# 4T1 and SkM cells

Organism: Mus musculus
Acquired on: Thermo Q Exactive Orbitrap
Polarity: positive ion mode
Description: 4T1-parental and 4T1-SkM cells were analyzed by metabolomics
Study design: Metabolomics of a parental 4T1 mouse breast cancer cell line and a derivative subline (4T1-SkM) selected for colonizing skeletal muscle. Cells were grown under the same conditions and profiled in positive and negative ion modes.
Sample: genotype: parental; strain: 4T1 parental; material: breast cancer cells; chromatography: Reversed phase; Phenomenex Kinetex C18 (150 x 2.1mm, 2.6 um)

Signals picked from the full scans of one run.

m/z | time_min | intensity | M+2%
119.957 | 4.35 | 7.1e4 | -
120.025 | 4.35 | 6.2e4 | -
217.979 | 4.35 | 4.3e4 | -
112.509 | 4.35 | 3.8e4 | -
96.961 | 4.36 | 3.2e5 | -
186.018 | 4.36 | 7.1e4 | -
143.011 | 4.36 | 6.3e4 | -
355.876 | 4.36 | 5.8e4 | -
190.979 | 4.36 | 5.4e4 | -
171.034 | 4.36 | 4.7e4 | -
269.211 | 4.36 | 4.0e4 | -
173.977 | 4.36 | 3.4e4 | -
129.979 | 4.36 | 3.1e5 | -
140.962 | 4.36 | 2.2e5 | -
100.029 | 4.36 | 6.8e4 | -
116.107 | 4.36 | 4.0e4 | -
354.284 | 4.36 | 3.1e4 | -
112.520 | 4.37 | 1.7e5 | -
126.989 | 4.37 | 7.5e4 | -
136.022 | 4.37 | 3.9e4 | -
129.536 | 4.37 | 3.8e4 | -
90.507 | 4.38 | 3.2e5 | -
132.975 | 4.38 | 1.1e5 | -
135.970 | 4.38 | 7.7e4 | -
108.517 | 4.38 | 1.7e5 | -
144.138 | 4.38 | 4.5e4 | -
105.520 | 4.39 | 4.6e5 | -
123.049 | 4.39 | 2.7e5 | -
116.972 | 4.39 | 1.1e5 | -
191.001 | 4.39 | 8.6e4 | -
78.500 | 4.39 | 4.8e4 | -
77.500 | 4.39 | 4.3e4 | -
103.956 | 4.39 | 3.5e4 | -
584.088 | 4.39 | 3.2e4 | -
143.959 | 4.39 | 1.1e5 | -
160.973 | 4.39 | 1.0e5 | -
109.515 | 4.39 | 8.1e4 | -
143.975 | 4.39 | 3.5e4 | -
202.971 | 4.39 | 3.5e4 | -
106.021 | 4.39 | 3.2e4 | -
114.971 | 4.40 | 3.5e5 | -
114.021 | 4.40 | 7.7e4 | -
137.037 | 4.40 | 4.3e4 | -
107.529 | 4.40 | 4.2e4 | -
102.128 | 4.40 | 3.7e4 | -
155.070 | 4.40 | 3.6e4 | -
143.963 | 4.40 | 3.5e4 | -
68.993 | 4.40 | 4.3e5 | -
151.112 | 4.40 | 3.9e4 | -
127.979 | 4.41 | 8.1e4 | -
178.975 | 4.41 | 4.2e4 | -
99.080 | 4.41 | 4.2e4 | -
112.509 | 4.41 | 3.6e4 | -
138.980 | 4.42 | 6.9e4 | -
198.977 | 4.42 | 4.1e4 | -
137.096 | 4.42 | 3.7e4 | -
123.049 | 4.43 | 1.6e5 | -
215.983 | 4.43 | 5.8e4 | -
78.999 | 4.43 | 4.2e4 | -
151.075 | 4.43 | 3.2e4 | -
90.948 | 4.43 | 1.4e5 | -
118.967 | 4.43 | 6.5e4 | -
137.964 | 4.43 | 3.5e4 | -
68.993 | 4.44 | 2.9e5 | -
187.964 | 4.44 | 6.0e4 | -
179.991 | 4.44 | 4.7e4 | -
168.990 | 4.44 | 4.5e4 | -
157.028 | 4.44 | 4.2e4 | -
274.901 | 4.44 | 3.9e4 | -
170.488 | 4.44 | 3.8e4 | -
129.953 | 4.44 | 3.7e4 | -
157.974 | 4.44 | 2.1e5 | -
126.989 | 4.44 | 6.2e4 | -
252.943 | 4.44 | 3.8e4 | -
98.071 | 4.44 | 3.0e4 | -
289.927 | 4.45 | 5.6e4 | -
72.044 | 4.45 | 2.9e4 | -
308.857 | 4.46 | 3.0e4 | -
131.035 | 4.46 | 4.9e4 | -
116.107 | 4.46 | 4.0e4 | -
247.964 | 4.46 | 3.8e4 | -
156.102 | 4.46 | 2.8e4 | -
90.507 | 4.48 | 1.9e5 | -
141.978 | 4.48 | 5.3e4 | -
108.536 | 4.48 | 3.2e4 | -
211.169 | 4.48 | 2.6e4 | -
111.055 | 4.48 | 3.1e4 | -
301.141 | 4.49 | 3.4e4 | -
169.002 | 4.49 | 3.3e4 | -
197.020 | 4.49 | 2.8e4 | -
405.009 | 4.49 | 6.3e4 | -
133.101 | 4.49 | 3.9e4 | -
155.070 | 4.49 | 3.5e4 | -
248.900 | 4.49 | 3.4e4 | -
123.964 | 4.49 | 2.6e4 | -
101.011 | 4.49 | 2.6e4 | -
89.071 | 4.49 | 2.6e4 | -
149.940 | 4.50 | 3.3e5 | -
133.975 | 4.50 | 1.7e5 | -
158.972 | 4.50 | 1.2e5 | -
151.937 | 4.50 | 9.6e4 | -
121.966 | 4.50 | 7.3e4 | -
126.989 | 4.50 | 6.9e4 | -
235.959 | 4.50 | 6.1e4 | -
173.985 | 4.50 | 5.9e4 | -
138.991 | 4.50 | 5.5e4 | -
178.975 | 4.50 | 4.3e4 | -
198.977 | 4.50 | 4.2e4 | -
167.982 | 4.50 | 3.0e4 | -
267.901 | 4.50 | 2.7e4 | -
104.512 | 4.50 | 2.8e4 | -
102.128 | 4.50 | 2.7e4 | -
108.015 | 4.51 | 2.8e4 | -
126.989 | 4.52 | 6.0e4 | -
116.962 | 4.52 | 3.1e4 | -
115.964 | 4.53 | 4.6e5 | -
100.029 | 4.53 | 5.8e4 | -
143.975 | 4.53 | 3.7e4 | -
171.034 | 4.53 | 3.7e4 | -
187.133 | 4.53 | 2.7e4 | -
163.965 | 4.53 | 4.6e4 | -
107.950 | 4.54 | 4.4e4 | -
209.153 | 4.54 | 2.8e4 | -
170.488 | 4.54 | 4.1e4 | -
119.081 | 4.54 | 2.6e4 | -
183.985 | 4.55 | 1.1e5 | -
118.942 | 4.55 | 7.5e4 | -
125.961 | 4.57 | 5.5e4 | -
118.028 | 4.57 | 3.5e4 | -
179.493 | 4.57 | 3.4e4 | -
83.022 | 4.57 | 2.8e4 | -
145.086 | 4.58 | 2.1e4 | -
184.989 | 4.60 | 3.6e4 | -
228.986 | 4.60 | 2.7e4 | -
97.065 | 4.60 | 2.6e4 | -
166.943 | 4.60 | 2.5e4 | -
108.958 | 4.60 | 1.0e5 | -
113.035 | 4.60 | 4.8e4 | -
141.978 | 4.60 | 4.7e4 | -
145.990 | 4.60 | 3.4e4 | -
199.001 | 4.60 | 3.1e4 | -
111.080 | 4.60 | 2.5e4 | -
172.133 | 4.60 | 2.5e4 | -
234.947 | 4.60 | 2.2e4 | -
299.148 | 4.60 | 2.2e4 | -
90.977 | 4.61 | 2.6e4 | -
183.982 | 4.61 | 3.3e4 | -
107.085 | 4.62 | 2.7e4 | -
168.010 | 4.62 | 2.7e4 | -
128.042 | 4.62 | 2.6e4 | -
235.169 | 4.62 | 2.2e4 | -
223.169 | 4.62 | 2.2e4 | -
269.283 | 4.63 | 2.3e4 | -
241.179 | 4.64 | 2.5e4 | -
82.065 | 4.64 | 2.3e4 | -
136.953 | 4.64 | 5.4e4 | -
135.117 | 4.64 | 2.9e4 | -
198.977 | 4.64 | 2.7e4 | -
83.536 | 4.64 | 2.5e4 | -
90.008 | 4.65 | 5.0e4 | -
117.055 | 4.65 | 2.8e4 | -
203.067 | 4.65 | 2.7e4 | -
103.039 | 4.67 | 2.6e4 | -
119.025 | 4.67 | 2.2e4 | -
112.520 | 4.68 | 5.0e4 | -
143.011 | 4.68 | 2.7e4 | -
114.016 | 4.68 | 2.7e4 | -
209.153 | 4.68 | 2.5e4 | -
159.962 | 4.69 | 4.5e4 | -
100.529 | 4.70 | 3.2e4 | -
153.956 | 4.71 | 3.4e4 | -
115.017 | 4.71 | 2.7e4 | -
146.053 | 4.71 | 2.4e4 | -
238.927 | 4.71 | 2.3e4 | -
90.008 | 4.73 | 3.8e4 | -
141.978 | 4.74 | 3.5e4 | -
141.055 | 4.74 | 2.1e4 | -
100.033 | 4.74 | 2.3e5 | -
113.035 | 4.74 | 3.3e4 | -
289.927 | 4.74 | 3.3e4 | -
104.107 | 4.74 | 2.9e4 | -
194.096 | 4.74 | 2.4e4 | -
113.529 | 4.74 | 2.2e4 | -
150.027 | 4.74 | 2.2e4 | -
135.117 | 4.76 | 2.7e4 | -
166.943 | 4.76 | 1.9e4 | -
112.520 | 4.77 | 4.0e4 | -
159.962 | 4.78 | 4.3e4 | -
144.992 | 4.78 | 2.3e4 | -
140.991 | 4.78 | 2.2e4 | -
127.050 | 4.78 | 2.0e4 | -
83.536 | 4.79 | 2.6e4 | -
133.101 | 4.79 | 2.5e4 | -
170.117 | 4.79 | 1.8e4 | -
198.977 | 4.79 | 2.6e4 | -
127.087 | 4.79 | 2.1e4 | -
146.053 | 4.80 | 2.1e4 | -
93.015 | 4.80 | 2.0e4 | -
81.014 | 4.80 | 3.3e4 | -
117.102 | 4.80 | 2.0e4 | -
